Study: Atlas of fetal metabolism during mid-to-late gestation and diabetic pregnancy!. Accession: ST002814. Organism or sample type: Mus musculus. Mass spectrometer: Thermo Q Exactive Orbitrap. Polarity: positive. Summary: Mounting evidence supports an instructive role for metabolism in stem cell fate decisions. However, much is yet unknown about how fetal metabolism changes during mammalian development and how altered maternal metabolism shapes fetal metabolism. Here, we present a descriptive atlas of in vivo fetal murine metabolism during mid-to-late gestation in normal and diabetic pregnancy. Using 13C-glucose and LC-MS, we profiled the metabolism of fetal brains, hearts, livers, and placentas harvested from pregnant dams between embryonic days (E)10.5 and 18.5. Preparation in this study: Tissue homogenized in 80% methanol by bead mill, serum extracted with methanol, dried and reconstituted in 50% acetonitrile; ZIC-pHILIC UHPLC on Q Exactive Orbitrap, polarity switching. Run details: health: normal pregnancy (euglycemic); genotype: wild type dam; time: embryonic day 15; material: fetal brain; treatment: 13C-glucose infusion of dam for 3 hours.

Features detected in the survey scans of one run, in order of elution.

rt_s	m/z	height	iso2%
747	118.120	1.1e4	-
747	158.096	9.5e3	-
747	171.172	8.5e3	-
747	118.052	8.0e3	-
751	147.107	2.1e5	-
751	276.071	1.6e5	-
751	194.044	1.1e5	-
751	286.055	1.0e5	-
751	492.182	9.9e4	-
751	367.134	9.6e4	-
751	353.118	8.0e4	-
751	986.195	8.0e4	-
751	147.136	7.9e4	-
751	258.060	7.8e4	-
751	681.100	7.4e4	-
751	679.269	6.0e4	-
751	533.164	5.9e4	-
751	212.056	5.3e4	-
751	73.903	4.4e4	-
751	571.120	4.0e4	-
751	643.145	3.5e4	-
751	981.242	3.1e4	-
751	380.191	3.1e4	-
751	212.072	3.1e4	-
751	80.518	3.0e4	-
751	212.116	2.8e4	-
751	216.631	2.8e4	-
751	385.244	2.7e4	-
751	472.194	2.7e4	-
751	129.017	2.3e4	-
751	240.050	2.1e4	-
751	813.209	2.0e4	-
751	73.352	1.9e4	-
751	212.120	1.8e4	-
751	432.256	1.6e4	-
751	257.179	1.5e4	-
751	166.049	1.5e4	-
751	215.102	1.3e4	-
751	394.188	1.3e4	-
751	164.092	1.2e4	-
751	226.107	1.0e4	-
751	199.131	9.5e3	-
751	187.096	9.2e3	-
751	201.159	8.5e3	-
754	147.158	1.4e5	-
754	212.014	1.4e5	-
754	212.055	8.3e4	-
754	251.160	4.6e4	-
754	385.072	4.2e4	-
754	322.018	3.6e4	-
754	112.076	2.2e4	-
754	212.068	2.1e4	-
754	567.249	2.0e4	-
754	257.168	1.9e4	-
754	621.694	1.8e4	-
754	327.093	1.8e4	-
754	332.185	1.7e4	-
754	128.071	1.7e4	-
754	400.053	1.5e4	-
754	130.047	1.3e4	-
754	117.102	1.3e4	-
754	246.193	1.2e4	-
754	201.112	1.2e4	-
754	459.048	9.5e3	-
754	202.144	8.4e3	-
754	215.163	8.4e3	-
758	212.179	9.9e4	-
758	212.105	9.9e4	-
758	174.123	7.0e4	-
758	687.110	6.1e4	-
758	212.136	4.0e4	-
758	506.128	3.2e4	-
758	492.139	3.0e4	-
758	382.199	2.4e4	-
758	342.202	1.9e4	-
758	422.035	1.2e4	-
758	104.082	1.0e4	-
758	310.086	9.9e3	-
758	344.228	9.5e3	-
761	123.594	1.6e5	-
761	250.050	9.2e4	-
761	229.154	5.1e4	-
761	512.146	5.0e4	-
761	177.102	3.9e4	-
761	160.075	3.0e4	-
761	102.055	2.8e4	-
761	401.049	2.8e4	-
761	247.178	2.4e4	-
761	382.014	1.9e4	-
761	464.003	1.6e4	-
761	246.223	1.6e4	-
761	125.038	1.2e4	-
761	150.076	9.7e3	-
761	421.321	8.7e3	-
761	118.073	8.2e3	-
764	147.095	1.2e5	-
764	366.040	1.1e5	-
764	212.063	7.8e4	-
764	243.137	1.6e4	-
764	316.161	1.5e4	-
764	186.123	1.4e4	-
764	285.069	1.1e4	-
764	442.022	1.0e4	-
764	117.066	9.8e3	-
767	388.021	2.6e4	-
767	407.054	1.9e4	-
767	266.078	1.7e4	-
767	300.194	1.4e4	-
767	207.051	1.4e4	-
767	423.031	1.1e4	-
767	170.129	8.5e3	-
767	185.117	7.9e3	-
767	342.169	7.1e3	-
770	191.076	1.2e5	-
770	212.130	7.7e4	-
770	209.074	3.0e4	-
770	231.069	2.3e4	-
770	175.080	1.5e4	-
770	249.067	1.1e4	-
770	157.170	1.1e4	-
770	114.055	9.7e3	-
770	218.138	9.0e3	-
770	225.052	8.6e3	-
774	175.056	2.1e5	-
774	212.011	6.9e4	-
774	176.183	1.6e4	-
774	289.053	1.4e4	-
774	250.180	8.0e3	-
774	468.242	7.9e3	-
777	386.206	2.2e5	-
777	175.111	2.0e5	-
777	175.112	1.5e5	-
777	175.141	1.0e5	-
777	175.104	6.9e4	-
777	175.108	6.5e4	-
777	175.136	5.2e4	-
777	175.131	4.8e4	-
777	178.129	3.9e4	-
777	176.096	1.9e4	-
777	621.192	1.3e4	-
777	74.024	1.1e4	-
777	131.107	1.0e4	-
777	183.101	1.0e4	-
777	180.101	9.5e3	-
777	188.092	9.5e3	-
777	87.079	9.1e3	-
777	160.108	8.2e3	-
777	354.284	8.1e3	-
777	187.096	8.0e3	-
777	145.097	7.1e3	-
780	158.092	1.6e5	-
780	219.082	1.2e5	-
780	257.152	5.2e4	-
780	219.108	4.5e4	-
780	70.065	4.3e4	-
780	349.230	4.1e4	-
780	371.211	2.8e4	-
780	254.092	2.6e4	-
780	295.077	2.5e4	-
780	253.096	2.1e4	-
780	317.059	1.6e4	-
780	275.090	1.6e4	-
780	408.187	1.4e4	-
780	198.097	1.2e4	-
780	157.108	1.1e4	-
780	277.198	9.6e3	-
780	365.187	9.4e3	-
780	235.098	8.6e3	-
780	415.210	8.4e3	-
780	169.086	6.7e3	-
784	255.097	8.4e4	-
784	212.178	7.8e4	-
784	175.086	6.2e4	-
784	238.114	4.2e4	-
784	130.097	3.0e4	-
784	213.074	2.6e4	-
784	237.081	2.6e4	-
784	259.075	1.7e4	-
784	179.090	1.5e4	-
784	354.035	8.8e3	-
784	186.911	8.5e3	-
784	184.133	8.3e3	-
784	295.118	7.6e3	-
784	246.242	6.6e3	-
787	175.179	1.7e5	-
787	146.165	8.0e4	-
787	166.064	2.5e4	-
787	175.099	2.2e4	-
787	391.052	1.7e4	-
787	235.056	1.4e4	-
787	229.199	1.0e4	-
787	176.961	9.7e3	-
787	73.063	9.3e3	-
787	332.053	9.2e3	-
787	621.693	8.3e3	-
787	331.001	7.9e3	-
787	447.345	6.8e3	-
787	213.123	6.4e3	-
787	182.117	5.6e3	-
787	145.019	4.7e3	-
